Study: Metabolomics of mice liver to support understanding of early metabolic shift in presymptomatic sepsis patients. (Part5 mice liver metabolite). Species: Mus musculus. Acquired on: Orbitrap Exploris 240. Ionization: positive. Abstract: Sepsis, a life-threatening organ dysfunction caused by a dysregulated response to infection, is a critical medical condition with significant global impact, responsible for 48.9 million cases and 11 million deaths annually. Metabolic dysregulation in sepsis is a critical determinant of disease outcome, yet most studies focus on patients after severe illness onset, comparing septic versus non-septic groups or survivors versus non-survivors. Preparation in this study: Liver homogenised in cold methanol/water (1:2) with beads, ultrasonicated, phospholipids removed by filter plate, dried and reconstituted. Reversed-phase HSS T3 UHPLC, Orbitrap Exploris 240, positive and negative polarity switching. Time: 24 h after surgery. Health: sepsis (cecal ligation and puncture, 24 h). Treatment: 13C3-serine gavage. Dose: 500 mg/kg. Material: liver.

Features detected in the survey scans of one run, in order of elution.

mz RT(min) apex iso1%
271.093 5.19 3.0e5 -
430.277 5.19 2.7e5 -
236.128 5.19 2.6e5 18
114.055 5.19 2.4e5 -
345.213 5.19 2.3e5 -
215.660 5.19 2.1e5 -
371.685 5.19 1.2e5 -
182.081 5.19 1.2e5 -
400.201 5.20 9.7e5 37
243.183 5.20 4.7e5 29
595.783 5.20 4.6e5 63
99.044 5.20 2.9e5 -
485.359 5.20 2.4e5 -
387.271 5.20 2.2e5 -
334.690 5.20 1.9e5 -
566.302 5.20 1.3e5 -
799.394 5.20 1.2e5 -
375.188 5.20 1.2e5 -
535.218 5.21 4.1e5 23
452.617 5.21 2.8e5 84
388.219 5.21 2.0e5 -
678.422 5.21 1.8e5 74
301.703 5.21 1.6e5 -
539.941 5.21 1.5e5 73
208.133 5.22 1.1e6 12
556.309 5.22 9.9e5 29
86.096 5.22 6.2e5 -
244.191 5.22 4.0e5 -
276.144 5.22 2.6e5 -
351.203 5.22 1.6e5 -
411.690 5.22 1.2e5 -
310.140 5.24 1.2e6 17
392.264 5.24 3.0e5 47
331.234 5.24 2.2e5 -
644.300 5.24 1.9e5 -
292.129 5.24 1.6e5 -
293.113 5.24 1.5e5 -
272.124 5.24 1.3e5 -
177.087 5.24 1.2e5 -
290.135 5.24 1.2e5 -
72.081 5.25 1.2e6 -
211.105 5.25 7.0e5 -
510.770 5.25 5.3e5 54
544.320 5.25 1.5e5 -
289.048 5.25 1.2e5 -
823.922 5.26 6.8e5 88
152.057 5.26 3.7e5 -
239.648 5.26 2.7e5 -
567.590 5.26 2.4e5 88
447.242 5.26 1.5e5 32
556.944 5.26 1.4e5 -
219.134 5.27 1.0e6 -
260.161 5.27 5.0e5 13
415.719 5.27 3.9e5 48
283.129 5.27 3.0e5 -
553.298 5.27 2.9e5 -
282.142 5.27 2.3e5 -
171.113 5.27 2.1e5 -
120.066 5.27 1.4e5 -
241.116 5.27 1.2e5 -
432.257 5.28 2.6e5 21
165.031 5.28 2.5e5 -
283.176 5.28 2.3e5 -
260.197 5.29 4.0e5 -
333.192 5.29 2.6e5 -
551.312 5.29 2.2e5 49
431.225 5.29 2.1e5 -
462.220 5.29 1.9e5 -
120.081 5.29 1.7e5 -
346.197 5.30 4.3e5 -
867.438 5.30 3.6e5 82
229.663 5.30 2.4e5 -
387.271 5.30 2.4e5 -
596.600 5.30 1.9e5 84
557.968 5.30 1.6e5 91
587.800 5.30 1.6e5 52
131.070 5.30 1.1e5 -
245.150 5.32 6.9e5 -
132.102 5.32 5.7e5 -
488.283 5.32 4.8e5 38
392.203 5.32 3.6e5 66
239.137 5.32 3.4e5 -
533.235 5.32 3.1e5 -
320.175 5.33 6.5e5 -
302.196 5.33 3.8e5 -
402.246 5.33 3.6e5 16
262.165 5.33 2.2e5 -
119.959 5.33 1.5e5 -
501.230 5.34 1.3e6 -
323.039 5.34 9.9e5 21
192.138 5.34 8.4e5 12
193.131 5.34 7.6e5 -
133.050 5.34 7.1e5 -
80.049 5.34 6.4e5 -
480.282 5.34 4.9e5 -
385.256 5.34 3.7e5 -
156.051 5.34 2.7e5 -
136.014 5.34 2.7e5 -
288.093 5.34 2.5e5 -
154.025 5.34 2.5e5 -
154.038 5.34 2.4e5 -
430.277 5.34 2.4e5 -
277.164 5.34 2.2e5 -
385.008 5.34 1.7e5 -
115.039 5.34 1.4e5 -
297.108 5.35 4.5e5 -
637.354 5.35 2.8e5 67
311.124 5.35 2.7e5 -
293.113 5.35 2.0e5 -
445.195 5.35 1.5e5 -
292.133 5.35 1.5e5 -
316.126 5.35 1.4e5 -
417.198 5.35 1.3e5 -
359.229 5.35 1.2e5 -
118.086 5.36 9.4e5 -
363.753 5.36 7.8e5 37
279.134 5.36 6.3e5 -
201.123 5.36 4.8e5 -
235.658 5.36 4.1e5 -
331.204 5.36 2.1e5 -
723.415 5.36 1.9e5 -
432.224 5.36 1.5e5 -
441.251 5.37 1.2e6 37
352.198 5.37 8.7e5 17
373.219 5.37 7.3e5 -
425.238 5.37 3.8e5 41
276.181 5.37 3.2e5 -
389.170 5.37 2.4e5 -
416.262 5.37 1.8e5 -
388.667 5.37 1.3e5 -
421.193 5.37 1.2e5 -
303.145 5.38 6.3e5 18
332.170 5.38 4.3e5 15
250.144 5.38 2.9e5 12
591.656 5.38 2.8e5 86
443.993 5.38 1.6e5 56
488.246 5.38 1.6e5 -
136.062 5.38 1.5e5 -
444.244 5.38 1.3e5 -
294.181 5.39 9.2e5 16
69.045 5.39 4.9e5 -
509.271 5.39 3.9e5 27
230.139 5.39 3.0e5 -
403.220 5.39 2.3e5 44
150.055 5.39 2.1e5 -
298.655 5.39 1.7e5 -
596.304 5.39 1.6e5 -
276.108 5.39 1.6e5 -
354.214 5.39 1.3e5 -
590.294 5.41 2.0e5 -
359.265 5.41 1.9e5 -
295.650 5.41 1.7e5 -
380.149 5.41 1.3e5 -
459.252 5.41 1.2e5 35
510.939 5.41 1.1e5 109
485.359 5.42 1.1e6 29
411.745 5.42 4.3e5 47
144.066 5.43 3.7e5 -
278.117 5.43 2.7e5 -
76.039 5.43 2.2e5 -
146.081 5.43 2.2e5 -
282.142 5.43 1.6e5 -
494.746 5.44 5.4e5 48
167.082 5.44 4.9e5 -
235.111 5.44 4.8e5 -
298.115 5.44 2.0e5 -
388.255 5.44 1.4e5 -
393.250 5.44 1.2e5 -
312.668 5.44 1.1e5 -
467.741 5.44 1.1e5 -
318.202 5.45 1.3e6 14
334.186 5.45 1.3e6 16
147.047 5.45 1.2e6 -
430.225 5.45 6.1e5 46
252.109 5.45 4.8e5 8
268.669 5.45 3.8e5 28
241.118 5.45 3.6e5 -
199.144 5.45 2.7e5 -
443.279 5.45 2.0e5 -
259.129 5.45 1.2e5 -
288.203 5.46 7.5e5 -
465.293 5.46 6.1e5 51
281.113 5.46 5.3e5 -
451.237 5.47 4.7e5 48
551.319 5.47 4.1e5 33
361.198 5.47 3.1e5 -
265.195 5.47 2.4e5 -
247.129 5.47 2.0e5 -
386.186 5.47 1.6e5 -
361.154 5.47 1.4e5 -
501.253 5.49 8.5e5 52
239.149 5.49 2.3e5 -
489.778 5.49 2.2e5 -
340.198 5.49 2.2e5 -
414.264 5.49 2.0e5 -
334.504 5.49 1.9e5 -
256.175 5.49 1.7e5 -
326.854 5.49 1.4e5 -
120.044 5.50 2.9e5 -
320.174 5.50 2.7e5 -
